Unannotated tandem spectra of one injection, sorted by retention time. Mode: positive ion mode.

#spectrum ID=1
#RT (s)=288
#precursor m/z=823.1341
# ProductMz Relative
110.0718 32
120.0798 22
129.1014 36
155.0819 23
156.0764 54
157.0648 30
169.0965 26
183.1476 26
185.0905 22
197.1252 24
199.0701 29
201.0874 28
201.1219 34
213.0861 24
215.1367 21
216.0959 100
217.0852 20
226.1563 29
243.1302 20
245.0758 29
284.1245 25
309.1198 20
344.1572 22
432.1936 24
450.2021 22
507.2547 21
580.8374 23
605.2839 41
$$$$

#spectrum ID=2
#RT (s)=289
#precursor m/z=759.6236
# ProductMz Relative
102.0545 35
110.0703 100
120.0807 49
127.0846 45
129.1014 64
130.0658 47
136.0753 37
156.0764 39
169.0634 34
171.1165 33
181.1003 35
183.1504 46
208.1085 46
209.0902 43
213.0853 32
216.0963 32
225.0977 36
226.1537 37
256.1410 51
257.1210 45
275.1248 56
284.1369 90
324.1165 76
325.1208 36
395.1584 70
396.1575 41
577.3125 34
605.2783 71
$$$$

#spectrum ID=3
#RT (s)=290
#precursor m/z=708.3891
# ProductMz Relative
110.0710 33
120.0800 69
129.1015 100
130.1053 25
157.0935 23
157.1315 23
159.0802 26
183.1116 26
187.1087 24
198.1257 29
199.1853 23
201.1266 36
214.1128 25
214.1623 25
226.1160 23
226.1545 39
233.1636 98
234.1659 31
237.1357 24
241.1243 23
261.1595 46
284.1491 25
326.1683 24
332.1973 38
397.1973 35
410.2137 23
429.2440 24
611.3365 26
$$$$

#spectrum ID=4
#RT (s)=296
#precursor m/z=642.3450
# ProductMz Relative
110.0716 25
120.0796 17
129.1018 45
133.0806 20
136.0748 100
156.0767 18
158.0797 21
201.1238 25
213.0851 16
221.1265 61
222.1310 38
233.1596 22
235.1418 52
236.1405 32
249.1232 37
263.1370 45
279.1699 26
330.1849 18
339.2069 18
346.1811 20
364.1877 35
380.2107 19
414.2112 17
493.2446 17
498.2191 16
511.2454 17
560.3400 16
602.0252 25
$$$$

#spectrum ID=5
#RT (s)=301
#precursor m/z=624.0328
# ProductMz Relative
289.9420 1
331.9525 2
393.9700 3
413.9761 2
415.9724 2
455.9862 2
475.9919 3
477.9875 5
540.0047 11
541.0057 2
558.0164 3
622.0289 100
624.0329 2
$$$$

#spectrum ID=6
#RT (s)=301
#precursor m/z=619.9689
# ProductMz Relative
201.1230 16
229.1180 7
269.9371 6
274.9315 4
287.9456 6
289.9429 7
291.9397 5
292.9225 5
311.9475 7
329.9562 5
331.9520 15
333.9470 6
351.9593 9
352.9438 5
353.9547 6
393.9704 27
395.9639 7
411.9792 4
413.9764 14
415.9721 13
455.9867 21
457.9820 6
475.9911 30
477.9877 48
478.9817 5
540.0041 100
541.0076 10
558.0161 33
$$$$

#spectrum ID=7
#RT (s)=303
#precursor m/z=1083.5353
# ProductMz Relative
129.1010 29
169.0961 20
211.1485 15
218.1044 14
226.1185 17
230.1134 18
244.1028 14
247.1258 15
259.1021 15
284.1213 28
302.1490 100
303.1510 33
342.1018 15
344.1547 15
370.1742 14
396.2136 25
415.2258 24
416.2302 19
477.2154 18
486.2193 19
520.2289 17
558.7230 14
585.7485 13
676.3809 14
911.4460 14
926.0325 17
932.9900 21
975.0063 13
$$$$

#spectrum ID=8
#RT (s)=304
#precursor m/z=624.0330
# ProductMz Relative
331.9529 1
351.9599 2
393.9700 3
413.9754 2
415.9707 2
455.9868 3
475.9920 3
477.9880 5
540.0045 11
541.0079 1
558.0133 3
622.0291 100
624.0314 2
$$$$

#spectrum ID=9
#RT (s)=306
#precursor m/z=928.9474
# ProductMz Relative
129.1018 30
155.0820 22
156.0750 36
169.1642 20
185.0918 29
199.1090 25
201.1224 84
229.1182 91
240.1345 23
256.1423 22
284.1385 37
358.1604 100
359.1586 36
397.2151 23
463.2288 22
471.2441 33
556.2667 21
605.2752 47
654.3184 24
693.8296 26
694.3277 37
694.8345 25
710.3002 21
742.3600 22
779.4163 23
792.8998 21
861.4094 21
928.9451 22
$$$$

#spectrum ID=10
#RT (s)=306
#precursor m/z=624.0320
# ProductMz Relative
289.9441 1
331.9536 2
351.9580 1
393.9693 2
413.9775 2
415.9713 2
455.9878 2
475.9914 3
477.9879 4
540.0056 13
541.0076 1
558.0148 4
622.0289 100
624.0317 3
$$$$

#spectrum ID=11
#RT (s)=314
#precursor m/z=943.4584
# ProductMz Relative
120.0794 14
136.0724 19
171.1153 17
186.0910 13
199.1067 22
209.0968 16
222.1188 13
233.1628 13
251.1199 20
279.1167 37
282.1440 13
316.1277 16
318.1653 100
348.1904 15
381.1619 22
392.1951 18
444.2061 13
461.2235 24
465.2353 44
466.2429 12
467.2112 14
495.2015 22
495.2499 18
513.2181 20
539.2647 13
608.2856 19
626.2979 16
852.4113 12
$$$$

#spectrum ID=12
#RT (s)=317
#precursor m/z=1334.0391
# ProductMz Relative
102.0595 20
120.0861 31
166.0919 78
167.0957 14
173.0980 23
195.1197 16
197.1368 14
227.1106 17
231.1169 26
233.0711 50
259.1086 20
277.1304 100
278.1369 19
295.1450 20
313.1638 17
324.1712 35
356.1640 23
362.1173 20
425.2203 15
453.2183 46
454.2258 14
485.2070 18
582.2626 26
685.2828 17
814.3225 28
815.3303 19
979.4215 38
980.4258 16
$$$$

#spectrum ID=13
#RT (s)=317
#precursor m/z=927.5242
# ProductMz Relative
104.0582 37
110.0772 28
120.0881 27
126.0635 25
129.1071 100
136.0810 32
155.0898 24
166.0951 27
171.1242 30
172.1217 44
185.1400 32
186.0973 25
186.1315 24
201.1321 23
217.1471 78
223.1190 34
243.1456 25
244.1395 36
245.1431 35
246.1463 30
249.1343 32
272.1350 34
419.2189 23
501.2610 24
505.2531 27
604.3279 27
618.8450 24
622.0630 32
$$$$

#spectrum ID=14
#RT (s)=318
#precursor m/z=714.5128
# ProductMz Relative
102.0605 14
104.0584 14
110.0766 16
120.0870 32
129.1088 100
136.0830 34
143.1252 9
149.0816 19
186.1336 14
187.1535 33
197.1395 12
201.1340 15
203.0759 12
209.1027 12
215.1502 14
233.1773 9
240.1104 15
240.1486 13
243.0926 10
244.1060 12
258.1225 11
260.1202 42
261.1209 10
300.1349 14
357.1951 10
373.2080 13
401.1885 9
661.4429 11
$$$$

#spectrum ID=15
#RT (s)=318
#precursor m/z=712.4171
# ProductMz Relative
102.0603 13
104.0578 18
110.0763 13
120.0871 39
129.1091 100
136.0824 33
149.0821 10
157.1049 10
159.0993 12
186.1331 18
187.1531 32
197.1384 11
201.1340 11
203.0764 9
215.1506 19
233.1769 12
240.1104 19
240.1470 13
244.1041 10
251.1635 8
258.1225 16
260.1194 40
282.1237 8
300.1347 14
304.1308 9
357.1968 15
373.2084 12
661.4396 12
$$$$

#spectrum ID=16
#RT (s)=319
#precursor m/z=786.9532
# ProductMz Relative
101.0765 13
104.0583 16
120.0868 45
129.1088 86
130.1105 14
136.0825 77
155.0896 18
166.0942 32
169.1063 20
172.1235 41
185.1755 14
186.1338 22
199.1179 22
200.1516 14
212.1141 17
215.1490 21
217.1482 100
218.1511 16
223.1189 28
226.1315 22
227.1159 34
230.1269 20
244.1413 18
245.1435 16
292.1420 15
297.2078 19
371.2116 14
618.3508 13
$$$$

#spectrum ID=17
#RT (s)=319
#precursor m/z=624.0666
# ProductMz Relative
120.0867 1
129.1084 1
269.9521 1
289.9583 1
331.9708 2
393.9902 3
413.9991 1
415.9930 1
456.0110 3
476.0183 3
478.0143 5
540.0334 13
541.0394 2
558.0464 4
622.0634 100
624.0657 2
$$$$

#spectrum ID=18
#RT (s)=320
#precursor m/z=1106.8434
# ProductMz Relative
101.0762 13
110.0772 20
120.0877 20
129.0713 28
129.1087 100
130.1125 14
136.0841 15
159.0987 13
167.1000 11
217.1472 14
240.1098 69
241.1113 13
243.1589 12
244.1066 11
249.1372 9
257.2098 15
258.1200 29
277.1323 10
301.1675 11
329.1629 49
352.2030 10
358.1706 18
373.1684 13
458.2122 14
480.3066 12
558.2220 14
608.4133 10
894.8104 13
$$$$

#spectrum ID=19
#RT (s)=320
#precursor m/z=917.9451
# ProductMz Relative
129.1086 55
130.1113 9
136.0821 21
143.1256 10
159.0853 13
166.0945 13
169.1056 12
172.1228 28
199.1186 16
212.1141 16
215.1506 13
217.1483 100
223.1189 17
226.1300 13
227.1133 16
228.1459 13
230.1268 14
244.1408 11
245.1441 27
258.1220 9
270.1581 12
297.2062 23
325.2007 10
329.1982 10
541.2863 12
612.3287 10
618.3476 11
618.8463 9
$$$$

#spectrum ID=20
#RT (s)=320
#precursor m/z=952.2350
# ProductMz Relative
104.0569 17
110.0769 14
120.0859 13
129.1085 85
136.0821 13
149.0813 24
186.1340 20
187.1538 49
201.1329 15
215.1497 33
229.1308 20
240.1468 14
243.0913 20
243.1470 23
244.1044 14
260.1194 100
300.1350 21
344.1993 22
373.2076 45
383.1744 17
401.1888 16
496.2611 12
520.2828 18
725.9634 27
726.4699 14
790.0161 21
790.5221 16
854.5436 17
$$$$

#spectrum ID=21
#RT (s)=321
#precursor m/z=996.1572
# ProductMz Relative
101.0752 9
110.0766 22
112.0432 10
120.0872 37
129.0727 16
129.1090 100
130.1121 20
136.0819 23
157.1051 8
159.0994 13
173.1359 11
198.0958 8
200.1128 12
201.1342 10
240.1105 30
241.1134 13
242.1981 8
257.2078 11
258.1196 34
301.1458 10
312.1380 10
329.1628 23
358.1740 11
373.1631 9
458.2102 20
480.3029 16
608.3990 10
709.4163 8
$$$$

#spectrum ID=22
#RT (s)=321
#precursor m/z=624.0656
# ProductMz Relative
331.9703 2
351.9786 1
393.9909 3
413.9973 2
415.9930 2
456.0103 3
476.0182 3
478.0144 5
540.0337 12
541.0356 1
558.0452 4
622.0625 100
624.0668 2
$$$$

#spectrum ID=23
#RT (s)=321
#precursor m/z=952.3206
# ProductMz Relative
104.0547 27
120.0830 14
129.1053 67
136.0778 23
149.0772 39
157.1024 14
187.1487 39
197.1308 24
201.1290 30
215.1428 26
229.1234 19
240.1414 14
243.0847 27
243.1397 15
260.1116 100
261.1177 21
261.1627 15
300.1263 26
344.1915 28
373.1963 42
383.1640 18
661.4213 22
661.9292 17
726.4438 14
789.9927 15
790.4956 17
854.0178 16
854.5239 14
$$$$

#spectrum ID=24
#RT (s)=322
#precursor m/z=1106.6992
# ProductMz Relative
110.0755 24
120.0838 34
129.0676 27
129.1062 100
130.1089 19
136.0809 27
138.0584 21
155.0826 19
186.1269 25
197.1305 19
200.1062 20
201.0867 19
212.1123 19
217.1411 21
226.1221 22
240.1026 93
245.1341 18
258.1147 34
329.1528 57
329.1865 27
330.1595 29
331.1620 20
441.1779 19
458.1993 27
480.2901 32
494.2345 19
709.0400 28
1063.0815 20
$$$$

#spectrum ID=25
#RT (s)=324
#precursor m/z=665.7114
# ProductMz Relative
120.0814 49
129.1027 97
130.1057 18
132.0818 13
136.0766 20
143.0832 15
155.0796 15
155.1221 11
159.0921 37
171.1178 11
173.1290 32
200.1042 15
201.0903 13
201.1234 16
215.1442 11
225.1629 12
226.1235 14
228.1397 12
233.1649 23
238.1187 15
240.0966 12
258.1085 18
301.1332 14
343.2022 11
358.1597 18
422.2077 12
521.2130 11
622.0358 100
$$$$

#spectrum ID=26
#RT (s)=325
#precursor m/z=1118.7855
# ProductMz Relative
104.0548 28
110.0726 16
120.0819 20
129.1035 40
136.0766 28
141.1039 17
216.0993 20
235.0591 18
237.1266 18
238.1204 26
256.1315 33
258.0933 20
292.0808 59
305.1022 57
306.1062 17
329.1526 24
339.1699 25
357.1794 17
408.1128 26
409.1161 17
431.1462 46
432.1465 17
465.1332 100
466.1346 20
467.1337 20
485.2401 44
536.1732 41
537.1758 23
$$$$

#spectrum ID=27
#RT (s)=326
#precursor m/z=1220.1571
# ProductMz Relative
110.0711 29
129.1034 100
143.1190 17
159.0931 15
173.1306 14
183.1094 11
217.1412 11
243.1357 13
301.1552 12
358.1694 11
414.2370 22
428.2496 15
486.2659 11
503.9484 14
507.2944 11
554.2971 13
593.3160 47
593.8250 19
594.3293 12
691.3796 21
692.3820 12
692.8939 11
741.3720 13
783.9224 18
784.4282 13
784.9387 12
828.4782 12
840.4752 17
$$$$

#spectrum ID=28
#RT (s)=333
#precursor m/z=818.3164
# ProductMz Relative
110.0711 39
120.0776 34
130.1022 23
132.0782 26
136.0739 34
155.0821 28
159.0894 100
169.0977 24
185.0568 26
198.1210 27
213.0843 23
218.0955 26
235.1164 33
239.1150 26
247.0759 23
270.1480 23
280.0981 21
294.1662 27
296.1572 23
396.1936 24
402.1623 24
407.1643 61
424.2567 24
427.1707 21
429.2162 22
627.8667 21
667.3280 21
684.3028 23
$$$$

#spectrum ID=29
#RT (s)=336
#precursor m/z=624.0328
# ProductMz Relative
289.9429 1
331.9522 2
351.9606 1
393.9697 4
413.9763 2
415.9721 2
455.9862 4
457.9818 1
475.9931 3
477.9895 6
540.0052 14
541.0073 2
558.0159 4
622.0294 100
624.0330 2
$$$$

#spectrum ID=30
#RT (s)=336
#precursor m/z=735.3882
# ProductMz Relative
120.0813 62
126.0514 16
127.0840 14
129.1021 62
136.0771 14
141.1014 16
159.0918 19
181.1012 13
186.1214 15
187.1081 16
188.1066 15
199.1794 15
201.1209 15
215.1003 29
224.1059 14
225.1232 16
229.1185 23
233.1634 39
243.1329 48
249.1607 16
252.1010 14
344.1445 36
376.1836 100
377.1889 38
447.2560 24
455.2163 14
475.2477 18
735.3853 20
$$$$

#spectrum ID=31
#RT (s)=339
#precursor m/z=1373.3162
# ProductMz Relative
147.0784 51
227.1026 34
233.1646 25
260.1586 100
261.1623 32
314.1697 34
332.1982 22
342.1290 44
389.2049 23
390.2009 24
427.2561 27
430.1516 24
455.2165 30
461.2376 32
502.2859 22
574.3220 39
575.3221 29
658.3851 26
687.4059 92
772.3828 31
903.4810 30
904.4780 25
1034.5065 26
1051.4839 61
1051.9880 69
1052.4772 64
1113.4908 22
1290.6058 25
$$$$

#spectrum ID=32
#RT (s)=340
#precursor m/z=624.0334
# ProductMz Relative
289.9416 1
331.9521 2
351.9590 1
393.9699 2
413.9760 2
415.9713 2
455.9871 2
475.9908 3
477.9883 4
540.0051 10
541.0094 1
558.0156 4
622.0294 100
624.0334 2
$$$$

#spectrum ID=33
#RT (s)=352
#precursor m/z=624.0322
# ProductMz Relative
331.9526 2
351.9578 1
373.9622 1
393.9686 3
413.9753 2
415.9716 2
455.9866 3
457.9828 1
475.9930 3
477.9883 4
540.0046 11
541.0087 2
558.0162 3
622.0290 100
624.0324 2
$$$$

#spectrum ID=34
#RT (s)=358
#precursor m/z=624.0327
# ProductMz Relative
289.9422 1
331.9524 2
351.9595 1
393.9684 3
413.9753 2
415.9709 2
455.9870 3
475.9927 3
477.9882 4
540.0056 11
541.0062 2
558.0149 4
622.0286 100
624.0318 2
$$$$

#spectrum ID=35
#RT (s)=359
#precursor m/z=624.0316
# ProductMz Relative
289.9420 1
331.9529 2
351.9582 2
393.9696 4
413.9745 2
415.9720 3
455.9859 3
457.9815 1
475.9922 3
477.9873 5
540.0045 13
541.0067 2
558.0143 5
622.0285 100
624.0323 3
$$$$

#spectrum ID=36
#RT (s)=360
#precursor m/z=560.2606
# ProductMz Relative
133.0625 7
169.0996 6
179.0833 6
181.1053 7
227.1859 7
257.1200 6
261.1774 7
270.1418 7
270.1777 8
294.1836 7
296.9037 7
329.1495 6
355.1508 7
384.2067 7
407.1010 6
413.1150 10
434.2542 6
439.2849 7
470.1855 6
505.2189 7
510.9899 6
511.8170 7
516.1849 7
525.2442 10
553.2863 7
556.2264 8
557.2520 9
560.2608 100
$$$$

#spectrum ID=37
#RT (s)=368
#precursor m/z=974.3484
# ProductMz Relative
110.0706 37
120.0797 54
129.1010 99
136.0747 100
155.0812 65
159.0917 57
168.0663 40
169.0956 32
184.1097 48
185.0891 45
199.1083 53
204.0854 37
207.1164 37
212.1011 89
213.0852 36
227.0992 37
229.1257 51
240.1337 34
244.0897 43
271.1326 32
340.1545 42
342.1276 72
417.2436 45
524.2706 32
525.2320 45
535.2778 36
652.3021 32
799.3262 32
$$$$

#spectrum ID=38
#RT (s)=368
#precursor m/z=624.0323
# ProductMz Relative
289.9436 1
331.9529 2
351.9582 2
393.9691 4
413.9761 2
415.9732 2
455.9852 3
475.9912 3
477.9882 5
540.0054 14
541.0068 1
558.0145 4
622.0292 100
624.0325 2
$$$$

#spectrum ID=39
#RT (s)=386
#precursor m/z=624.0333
# ProductMz Relative
289.9421 1
290.9279 1
331.9544 2
351.9590 2
393.9700 4
413.9756 2
415.9707 2
455.9866 3
457.9836 2
475.9929 4
477.9888 5
540.0045 13
541.0070 2
558.0144 5
622.0292 100
624.0320 2
$$$$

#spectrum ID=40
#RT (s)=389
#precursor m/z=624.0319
# ProductMz Relative
289.9431 2
291.9382 1
331.9524 2
351.9597 2
393.9706 4
413.9757 2
415.9705 2
455.9851 2
457.9828 1
475.9928 4
477.9888 5
540.0052 12
541.0065 2
558.0159 5
622.0291 100
624.0325 2
$$$$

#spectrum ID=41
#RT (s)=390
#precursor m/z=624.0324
# ProductMz Relative
269.9370 1
289.9426 1
331.9529 2
351.9588 2
393.9695 4
413.9749 3
415.9729 2
455.9861 3
457.9819 1
475.9936 3
477.9885 7
540.0055 12
541.0079 2
558.0159 4
622.0294 100
624.0327 2
$$$$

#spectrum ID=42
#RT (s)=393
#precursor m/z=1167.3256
# ProductMz Relative
110.0713 17
120.0802 56
129.1011 100
132.0864 17
136.0735 19
159.0945 20
183.1447 29
187.1099 23
187.1447 16
215.1033 17
215.1357 20
225.1205 17
226.1184 32
227.0617 18
228.1338 21
228.1690 21
243.1331 23
244.0924 22
261.1600 26
301.1467 22
314.2087 19
356.2275 21
357.1747 20
404.1748 17
425.2106 17
449.1302 18
457.2238 17
471.2553 18
$$$$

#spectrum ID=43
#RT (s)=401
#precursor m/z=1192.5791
# ProductMz Relative
110.0697 30
120.0809 50
129.1019 55
136.0743 100
141.1035 30
143.1186 30
159.0927 37
200.1020 33
215.1805 32
219.1166 36
231.0983 39
244.0950 36
284.1237 32
340.2773 33
464.2825 50
470.2955 39
486.2587 31
525.2693 36
544.2687 30
581.2912 30
599.0388 32
632.3296 34
656.5974 31
684.6381 36
706.2589 35
731.1547 37
738.6957 31
815.4280 31
$$$$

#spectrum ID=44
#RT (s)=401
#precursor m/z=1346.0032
# ProductMz Relative
120.0798 92
129.1004 72
136.0762 67
171.1098 31
183.1118 43
189.1212 75
201.1216 49
211.1512 32
216.0976 28
219.1118 35
226.1175 32
266.1639 30
280.1650 26
284.1249 100
397.2075 34
448.3034 50
464.2810 86
470.2877 50
649.5950 27
684.6176 45
684.8663 40
685.3699 29
712.8938 29
730.6450 27
870.0989 34
912.7950 37
974.8533 34
1329.6417 27
$$$$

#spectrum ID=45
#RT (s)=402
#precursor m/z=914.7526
# ProductMz Relative
102.0555 23
104.0573 25
110.0721 43
119.0479 26
120.0825 100
121.0843 27
129.1044 97
130.0666 34
136.0777 63
139.0906 20
157.1025 25
159.0918 65
167.0835 30
173.0917 20
183.1507 31
186.1283 32
199.1055 20
201.0889 20
201.1229 27
213.0894 36
216.0968 25
242.1518 21
270.1837 23
300.1280 19
358.1664 20
812.4487 38
812.7741 25
813.1021 29
$$$$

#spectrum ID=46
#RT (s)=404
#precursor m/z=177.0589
# ProductMz Relative
64.9532 2
73.8803 2
93.0344 3
94.0378 2
94.9033 1
105.0689 1
116.9726 1
119.0620 2
120.0248 1
121.0308 21
122.0335 4
122.0608 2
123.0445 1
132.0087 2
132.8596 1
134.0768 2
148.9719 1
149.0267 100
149.0671 2
149.0975 1
150.0305 11
151.0302 2
151.8608 1
165.0011 1
165.9907 1
167.0342 2
$$$$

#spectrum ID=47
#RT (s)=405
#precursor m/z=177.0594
# ProductMz Relative
93.0358 8
94.0368 2
111.0458 2
118.9623 1
121.0319 37
122.0355 6
130.0043 1
149.0269 100
150.0296 14
151.0304 1
$$$$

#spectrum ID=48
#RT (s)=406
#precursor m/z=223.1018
# ProductMz Relative
121.0316 11
122.0349 1
149.0275 100
150.0306 10
$$$$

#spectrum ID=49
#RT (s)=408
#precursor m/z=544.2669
# ProductMz Relative
126.0292 6
215.1759 7
229.1286 6
301.1315 7
307.0519 7
313.0069 6
322.2512 8
328.0542 6
335.1559 8
340.2663 7
351.1801 6
375.0359 6
382.1368 7
400.9800 8
441.6713 7
444.2819 8
463.9737 7
466.2887 9
507.5942 7
518.2055 14
519.1810 7
519.2154 8
527.2783 6
538.1979 10
538.2483 27
539.2502 9
542.3578 7
544.2672 100
$$$$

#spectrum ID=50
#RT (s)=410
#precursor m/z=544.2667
# ProductMz Relative
152.0701 8
162.1115 8
193.1192 8
201.1200 7
225.1144 9
270.1125 7
288.1227 7
299.0552 8
302.0809 7
317.2254 8
321.2576 9
324.2705 10
357.0077 8
405.1801 7
425.1195 7
449.0290 7
453.6658 8
464.2809 8
500.2985 7
508.1928 12
517.1938 7
518.2273 8
520.2487 9
538.2061 7
538.2445 10
539.1823 10
542.2443 7
544.2618 100
$$$$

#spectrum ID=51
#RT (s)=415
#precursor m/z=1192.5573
# ProductMz Relative
103.0527 31
110.0726 67
115.0865 32
120.0794 57
129.1014 91
136.0745 100
143.1149 29
168.0639 32
169.0986 31
204.0852 39
216.0941 28
219.1105 29
226.1172 45
229.1177 29
230.1165 37
256.1393 27
347.1674 34
353.2320 31
396.1982 34
464.2763 50
510.3253 34
626.2599 26
631.8368 39
656.8338 27
685.1149 49
804.3966 32
809.4515 43
1107.4299 28
$$$$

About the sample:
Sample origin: Homo sapiens
Acquired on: maXis
Study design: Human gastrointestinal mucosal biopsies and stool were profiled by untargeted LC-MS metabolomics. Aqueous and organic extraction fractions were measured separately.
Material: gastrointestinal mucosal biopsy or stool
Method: aqueous extract, maXis
Data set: Human dataset
Keywords: Human, Gastrointestinal tract
